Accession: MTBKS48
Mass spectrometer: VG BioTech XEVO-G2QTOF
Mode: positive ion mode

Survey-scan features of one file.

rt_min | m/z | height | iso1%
11.00 | 563.382 | 4.8e2 | 50
11.00 | 679.450 | 4.6e2 | 42
11.00 | 613.389 | 4.5e2 | -
11.00 | 417.287 | 3.9e2 | -
11.00 | 573.394 | 7.4e2 | 33
11.00 | 563.386 | 4.0e2 | 59
11.00 | 636.423 | 3.8e2 | -
11.00 | 315.188 | 3.5e2 | -
11.00 | 423.387 | 8.3e2 | -
11.00 | 487.357 | 5.0e2 | -
11.00 | 282.279 | 4.2e2 | -
11.00 | 583.401 | 3.8e2 | -
11.00 | 723.466 | 3.7e2 | -
11.00 | 299.202 | 8.2e2 | -
11.00 | 587.398 | 7.8e2 | -
11.00 | 378.267 | 6.9e2 | -
11.00 | 557.099 | 4.4e2 | -
11.00 | 767.480 | 4.2e2 | -
11.00 | 671.359 | 3.8e2 | -
11.00 | 461.312 | 3.7e2 | -
11.00 | 663.437 | 5.5e2 | -
11.00 | 619.418 | 5.4e2 | -
11.00 | 195.125 | 4.6e2 | -
11.00 | 655.398 | 4.4e2 | -
11.00 | 273.185 | 3.4e2 | -
11.01 | 443.333 | 6.5e2 | -
11.01 | 619.430 | 4.7e2 | -
11.01 | 239.146 | 4.2e2 | -
11.01 | 663.412 | 8.6e2 | -
11.01 | 378.356 | 5.1e2 | -
11.01 | 283.257 | 4.2e2 | -
11.01 | 291.195 | 3.7e2 | -
11.01 | 645.407 | 7.1e2 | -
11.01 | 203.107 | 6.4e2 | -
11.01 | 679.430 | 5.8e2 | -
11.01 | 655.370 | 8.1e2 | -
11.01 | 267.264 | 5.9e2 | -
11.01 | 661.406 | 5.6e2 | -
11.01 | 289.174 | 4.5e2 | -
11.01 | 527.436 | 4.5e2 | -
11.01 | 399.314 | 3.4e2 | -
11.01 | 656.282 | 6.9e2 | 33
11.01 | 232.106 | 6.4e2 | -
11.01 | 186.096 | 5.9e2 | -
11.01 | 582.415 | 4.2e2 | -
11.01 | 170.096 | 3.8e2 | -
11.01 | 282.273 | 3.6e2 | -
11.02 | 631.395 | 6.3e2 | -
11.02 | 167.108 | 6.1e2 | -
11.02 | 379.263 | 6.1e2 | -
11.02 | 723.462 | 4.1e2 | -
11.02 | 88.077 | 3.9e2 | -
11.02 | 416.284 | 3.4e2 | -
11.02 | 483.408 | 4.6e2 | -
11.02 | 378.332 | 4.2e2 | -
11.02 | 338.335 | 3.4e2 | -
11.02 | 196.068 | 5.6e2 | -
11.02 | 658.509 | 4.8e2 | -
11.02 | 203.104 | 6.6e2 | -
11.02 | 653.260 | 6.2e2 | -
11.02 | 443.341 | 4.2e2 | -
11.02 | 649.409 | 3.5e2 | -
11.02 | 614.484 | 6.5e2 | 33
11.02 | 817.445 | 5.7e2 | -
11.02 | 435.287 | 4.0e2 | -
11.03 | 679.436 | 4.8e2 | 52
11.03 | 598.483 | 4.8e2 | -
11.03 | 175.075 | 4.8e2 | -
11.03 | 536.171 | 7.2e2 | -
11.03 | 402.192 | 5.2e2 | -
11.03 | 637.314 | 3.4e2 | -
11.03 | 570.458 | 6.7e2 | -
11.03 | 631.391 | 4.9e2 | -
11.03 | 371.260 | 4.2e2 | -
11.03 | 232.144 | 3.9e2 | -
11.03 | 462.325 | 3.5e2 | -
11.03 | 144.982 | 9.6e2 | -
11.03 | 431.288 | 6.4e2 | -
11.03 | 467.422 | 5.4e2 | -
11.03 | 171.149 | 5.0e2 | 20
11.03 | 102.129 | 5.0e2 | -
11.03 | 656.276 | 4.6e2 | -
11.03 | 555.459 | 3.5e2 | -
11.03 | 639.288 | 3.5e2 | -
11.04 | 203.107 | 7.1e2 | -
11.04 | 195.125 | 3.7e2 | -
11.04 | 315.198 | 6.8e2 | -
11.04 | 288.177 | 4.1e2 | -
11.04 | 538.161 | 3.9e2 | -
11.04 | 637.298 | 3.6e2 | -
11.04 | 392.281 | 6.4e2 | -
11.04 | 570.467 | 5.8e2 | -
11.04 | 448.306 | 5.7e2 | 33
11.04 | 537.168 | 5.6e2 | -
11.04 | 379.277 | 3.4e2 | -
11.04 | 717.567 | 3.4e2 | -
11.04 | 408.308 | 8.2e2 | -
11.04 | 635.423 | 6.2e2 | -
11.04 | 157.101 | 5.4e2 | -
11.04 | 445.303 | 5.2e2 | -
11.04 | 614.491 | 5.1e2 | -
11.04 | 281.248 | 4.2e2 | -
11.05 | 196.064 | 7.0e2 | -
11.05 | 144.986 | 6.6e2 | -
11.05 | 598.490 | 4.8e2 | -
11.05 | 548.360 | 4.8e2 | 41
11.05 | 170.098 | 3.5e2 | -
11.05 | 341.218 | 3.5e2 | -
11.05 | 554.462 | 8.4e2 | 28
11.05 | 288.165 | 6.7e2 | -
11.05 | 267.269 | 6.7e2 | 14
11.05 | 631.399 | 4.4e2 | -
11.05 | 536.164 | 8.6e2 | -
11.05 | 299.203 | 5.7e2 | -
11.05 | 557.085 | 5.1e2 | -
11.05 | 554.512 | 5.0e2 | -
11.05 | 431.295 | 4.8e2 | -
11.06 | 451.274 | 4.4e2 | -
11.06 | 600.402 | 3.8e2 | -
11.06 | 101.073 | 3.8e2 | -
11.06 | 716.569 | 8.7e2 | -
11.06 | 504.335 | 6.7e2 | -
11.06 | 282.280 | 4.0e2 | -
11.06 | 289.180 | 5.2e2 | -
11.06 | 511.435 | 4.8e2 | 35
11.06 | 527.443 | 3.7e2 | -
11.06 | 283.264 | 8.3e2 | -
11.06 | 617.397 | 4.7e2 | -
11.06 | 661.403 | 4.1e2 | -
11.06 | 483.408 | 4.0e2 | -
11.06 | 423.384 | 5.1e2 | -
11.06 | 381.255 | 4.0e2 | -
11.06 | 384.218 | 3.9e2 | -
11.06 | 559.097 | 5.0e2 | -
11.06 | 305.177 | 4.3e2 | -
11.06 | 601.422 | 4.0e2 | -
11.07 | 146.980 | 6.6e2 | -
11.07 | 460.314 | 5.7e2 | -
11.07 | 299.199 | 4.9e2 | 48
11.07 | 195.126 | 4.0e2 | -
11.07 | 557.095 | 9.5e2 | -
11.07 | 536.161 | 5.7e2 | -
11.07 | 451.284 | 3.9e2 | -
11.07 | 467.416 | 7.8e2 | -
11.07 | 600.411 | 6.9e2 | -
11.07 | 338.353 | 4.9e2 | -
11.07 | 570.467 | 3.8e2 | -
11.07 | 438.368 | 3.4e2 | -
11.07 | 190.956 | 8.6e2 | -
11.07 | 378.358 | 5.1e2 | -
11.07 | 371.256 | 5.4e2 | -
11.08 | 149.934 | 5.6e2 | -
11.08 | 305.173 | 5.4e2 | -
11.08 | 616.396 | 5.4e2 | -
11.08 | 754.516 | 5.0e2 | 45
11.08 | 378.349 | 3.4e2 | -
11.08 | 171.150 | 5.0e2 | -
11.08 | 554.519 | 5.0e2 | -
11.08 | 547.353 | 4.4e2 | -
11.08 | 188.958 | 1.0e3 | -
11.08 | 101.071 | 5.4e2 | -
11.08 | 415.284 | 8.9e2 | -
11.08 | 600.418 | 5.4e2 | -
11.09 | 510.444 | 6.6e2 | -
11.09 | 231.136 | 5.8e2 | -
11.09 | 754.529 | 4.5e2 | 57
11.09 | 405.319 | 4.0e2 | -
11.09 | 448.308 | 3.9e2 | -
11.09 | 450.380 | 8.3e2 | -
11.09 | 536.167 | 7.0e2 | -
11.09 | 415.275 | 6.5e2 | -
11.09 | 339.348 | 4.9e2 | -
11.09 | 328.268 | 4.8e2 | -
11.09 | 635.415 | 3.6e2 | -
11.09 | 186.101 | 4.4e2 | -
11.09 | 443.328 | 3.6e2 | -
11.09 | 299.205 | 3.4e2 | -
11.09 | 443.286 | 4.4e2 | -
11.09 | 405.326 | 4.2e2 | -
11.09 | 601.425 | 4.0e2 | -
11.09 | 399.254 | 7.2e2 | -
11.09 | 255.232 | 6.7e2 | -
11.09 | 315.193 | 6.4e2 | -
11.09 | 289.178 | 4.2e2 | -
11.10 | 443.277 | 8.0e2 | -
11.10 | 716.562 | 5.7e2 | 55
11.10 | 231.140 | 5.7e2 | -
11.10 | 328.274 | 4.6e2 | -
11.10 | 281.157 | 4.1e2 | 24
11.10 | 381.250 | 4.5e2 | -
11.10 | 157.100 | 5.6e2 | -
11.10 | 236.151 | 4.9e2 | -
11.10 | 255.238 | 4.2e2 | -
11.10 | 503.332 | 5.9e2 | -
11.10 | 381.233 | 5.2e2 | -
11.10 | 171.149 | 4.8e2 | -
11.10 | 679.433 | 4.3e2 | -
11.10 | 635.421 | 4.0e2 | -
11.11 | 421.348 | 5.8e2 | -
11.11 | 147.931 | 8.7e2 | -
